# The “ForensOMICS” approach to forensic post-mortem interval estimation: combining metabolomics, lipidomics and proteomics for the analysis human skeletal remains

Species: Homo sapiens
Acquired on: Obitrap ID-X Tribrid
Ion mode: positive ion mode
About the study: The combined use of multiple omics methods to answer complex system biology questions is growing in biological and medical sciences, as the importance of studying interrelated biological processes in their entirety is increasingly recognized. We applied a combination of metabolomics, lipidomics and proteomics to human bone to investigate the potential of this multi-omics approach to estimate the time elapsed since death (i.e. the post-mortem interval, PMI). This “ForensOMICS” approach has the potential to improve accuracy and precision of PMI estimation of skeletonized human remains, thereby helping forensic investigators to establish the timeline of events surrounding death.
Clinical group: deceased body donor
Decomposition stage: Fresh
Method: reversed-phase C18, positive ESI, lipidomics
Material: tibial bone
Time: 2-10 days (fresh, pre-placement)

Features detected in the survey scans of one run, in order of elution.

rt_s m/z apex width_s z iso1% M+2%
158 371.1028 1.4e6 5 1 34 22
158 481.3732 1.1e6 14 - - -
158 651.1227 9.7e5 7 3 102 -
158 438.2993 1.4e6 6 1 28 -
158 457.2941 1.1e6 14 - - -
158 946.1547 6.4e5 11 - - -
159 546.4013 2.1e6 5 1 36 -
159 622.1062 1.3e6 10 - - -
159 364.3434 6.5e5 8 - - -
159 518.3701 9.7e5 5 - - -
159 496.3647 7.1e5 14 - - -
159 680.8079 6.1e5 11 3 72 -
160 636.4473 1.1e6 8 3 95 -
160 602.9455 7.2e5 7 - - -
160 472.2955 5.8e5 5 - - -
160 1140.8208 1.6e6 5 1 62 21
160 1184.8469 1.1e6 9 1 68 28
160 622.4407 9.0e5 10 - - -
161 444.2642 1.7e6 5 1 37 14
161 621.7716 1.6e6 6 1 22 -
161 924.1418 1.0e6 6 2 59 -
161 945.6539 7.5e5 8 1 62 -
161 607.4309 1.4e6 11 3 60 -
162 901.6266 1.6e6 7 2 100 -
162 923.6398 1.1e6 7 - - -
163 1096.7945 1.7e6 7 1 63 -
163 607.0962 1.6e6 9 1 25 -
163 516.3909 5.4e5 7 1 35 -
164 880.1152 1.8e6 11 2 70 -
164 428.3748 1.4e6 6 1 37 -
164 592.4209 1.9e6 9 - - -
165 577.7454 2.3e6 9 3 89 -
165 879.6133 1.8e6 11 - - -
165 454.3907 1.6e6 5 1 29 -
166 592.7553 1.8e6 8 3 55 -
166 1053.7714 1.0e6 11 1 40 -
167 1052.7679 2.1e6 10 - - -
167 584.4746 6.3e5 15 - - -
169 427.3909 6.2e5 5 - - -
169 550.3879 1.5e6 6 1 38 -
169 563.7389 1.4e6 8 - - -
169 549.0634 1.3e6 7 - - -
169 354.3379 7.3e5 7 - - -
170 1036.7731 1.3e6 6 - - -
170 1169.8551 6.8e5 9 - - -
170 859.1049 6.3e5 10 - - -
171 1124.8257 1.0e6 5 1 82 -
171 430.3906 9.2e5 5 1 38 -
171 378.3595 6.1e5 5 - - -
171 836.5915 2.1e6 9 - - -
171 469.3626 1.8e6 5 2 53 -
171 519.0442 1.8e6 8 3 83 -
171 904.6942 1.3e6 7 - - -
171 844.0868 1.0e6 5 - - -
171 703.5410 8.5e5 5 - - -
171 805.5767 5.5e5 5 2 73 -
176 876.6632 2.2e6 7 1 55 17
176 749.5418 6.5e5 8 - - -
176 504.3692 5.7e5 8 3 83 -
177 385.3807 1.4e6 6 1 20 -
177 452.3964 1.2e6 6 - - -
177 739.5381 1.1e6 2 2 82 -
177 761.5503 9.5e5 3 - - -
177 568.4798 7.0e5 6 1 26 -
177 728.5009 6.7e5 2 - - -
177 523.0028 5.8e5 4 - - -
177 506.3943 5.8e5 3 - - -
177 705.9867 5.8e5 8 2 110 -
177 596.3795 5.6e5 11 - - -
180 371.1030 8.3e5 6 1 37 -
181 948.7207 1.8e6 2 - - -
181 860.6676 1.6e6 6 - - -
181 1168.8515 1.5e6 5 - - -
181 1124.8258 1.4e6 5 - - -
181 816.6421 1.3e6 6 - - -
181 695.5118 1.2e6 3 2 73 -
181 901.6268 1.2e6 6 1 67 -
181 717.5246 1.2e6 5 2 66 -
181 1008.7419 1.1e6 6 - - -
181 1140.8201 1.1e6 2 - - -
181 1037.7766 1.0e6 6 - - -
181 466.4118 9.8e5 9 - - -
181 688.5223 9.7e5 6 - - -
181 905.6974 9.6e5 7 - - -
181 408.3700 9.2e5 10 - - -
181 732.5480 9.1e5 6 - - -
181 772.6162 8.8e5 6 - - -
181 483.3781 8.1e5 28 1 19 -
181 728.5898 8.0e5 6 - - -
181 924.1416 7.8e5 6 - - -
181 800.5622 7.5e5 11 - - -
181 713.0110 7.2e5 2 - - -
181 888.1126 7.0e5 5 - - -
181 866.0993 6.7e5 6 - - -
181 753.4734 6.7e5 11 - - -
181 683.9736 6.6e5 2 2 65 -
181 946.1553 6.2e5 5 2 71 -
181 837.0919 6.2e5 5 - - -
181 910.1263 5.7e5 3 - - -
181 1053.7716 5.6e5 6 1 37 -
181 668.9856 5.4e5 10 - - -
181 967.6657 5.3e5 7 1 48 -
182 674.0005 6.5e5 5 2 56 -
182 367.3336 5.6e5 6 - - -
183 790.5591 1.7e6 8 - - -
183 1080.7995 1.5e6 5 1 67 -
183 1096.7951 9.7e5 3 1 62 -
183 993.7497 9.6e5 6 - - -
183 1125.8284 8.3e5 6 - - -
183 949.7240 7.9e5 7 1 62 -
183 1184.8469 7.5e5 3 1 69 -
183 1141.8243 6.0e5 5 - - -
183 666.4677 5.6e5 4 - - -
183 776.5745 5.3e5 9 - - -
184 583.7461 6.8e5 3 - - -
184 431.3858 1.8e6 5 - - -
184 651.4855 6.8e5 5 2 63 -
185 638.9745 1.8e6 8 - - -
188 466.3309 1.1e6 6 1 38 -
189 495.3676 1.2e6 3 - - -
189 880.6161 7.3e5 3 - - -
189 687.9359 6.7e5 3 - - -
189 629.4713 6.6e5 3 2 64 -
189 524.4538 6.4e5 4 - - -
189 622.4415 6.0e5 5 - - -
189 510.4384 5.8e5 3 - - -
189 393.3495 5.7e5 5 - - -
189 857.6007 2.4e6 3 - - -
189 700.5590 2.3e6 5 1 27 -
189 523.3622 2.1e6 4 - - -
189 549.3777 1.7e6 8 1 35 -
189 518.4067 1.7e6 5 1 29 -
189 822.0741 1.7e6 3 2 51 -
189 843.5868 1.7e6 3 1 41 -
189 1080.7995 1.7e6 3 - - -
189 836.5904 1.5e6 3 - - -
189 902.1286 1.4e6 3 2 58 -
189 521.3832 1.3e6 5 1 23 -
189 778.5495 1.2e6 3 - - -
189 920.6895 1.1e6 4 - - -
189 993.7492 1.1e6 3 - - -
189 672.4926 9.4e5 3 - - -
189 571.4618 9.2e5 3 - - -
189 673.5000 9.1e5 12 - - -
189 887.6117 8.8e5 3 - - -
189 709.4476 8.8e5 3 2 63 -
189 671.4883 8.8e5 3 - - -
189 519.3772 8.4e5 10 - - -
189 694.5632 8.3e5 3 - - -
189 659.5150 7.7e5 3 - - -
189 675.5199 7.7e5 5 - - -
189 518.4431 7.7e5 4 1 30 -
189 924.6435 7.4e5 4 - - -
189 775.4879 7.2e5 4 2 73 -
189 866.6013 6.7e5 4 - - -
189 968.1685 6.5e5 3 - - -
189 466.4119 6.5e5 6 - - -
189 584.4383 6.2e5 3 - - -
189 854.6355 6.2e5 5 1 63 -
189 663.4823 6.2e5 5 - - -
189 684.5649 6.0e5 12 - - -
189 687.4826 5.9e5 5 - - -
189 599.3815 5.8e5 3 - - -
189 817.5813 5.7e5 5 1 83 -
189 859.5934 5.7e5 3 - - -
189 882.6676 5.6e5 4 - - -
189 731.9620 5.3e5 5 2 60 -
189 661.4667 5.3e5 4 1 59 -
189 496.3866 5.3e5 3 - - -
191 636.9631 6.0e5 2 - - -
191 544.4589 8.9e5 8 - - -
193 656.5329 2.4e6 3 1 40 -
193 800.0610 2.4e6 4 2 48 -
193 556.4431 2.2e6 5 1 31 -
193 600.4698 2.2e6 4 1 40 -
193 668.4839 2.2e6 4 - - -
193 879.6134 2.2e6 4 2 109 -
193 756.5358 1.8e6 4 - - -
193 844.0870 1.8e6 4 1 24 -
193 594.9482 1.8e6 8 - - -
193 644.4966 1.7e6 4 1 32 -
193 901.6273 1.5e6 4 - - -
193 509.3853 1.4e6 4 - - -
193 688.5230 1.4e6 4 1 24 -
193 1052.7682 1.4e6 4 1 62 -
193 700.5596 1.2e6 2 - - -
193 822.5752 1.2e6 4 - - -
193 834.6159 1.2e6 4 - - -
193 964.7156 1.2e6 4 - - -
193 496.4228 1.2e6 4 - - -
193 466.4120 1.1e6 4 - - -
193 1096.7943 1.1e6 4 - - -
193 1140.8210 1.1e6 6 - - -
193 527.4366 1.0e6 4 - - -
193 924.1418 1.0e6 4 2 70 -
193 640.5380 1.0e6 4 - - -
193 771.0533 1.0e6 4 - - -
193 665.4213 9.5e5 4 2 66 -
193 607.4595 9.3e5 4 2 48 -
193 585.4452 9.3e5 4 2 57 -
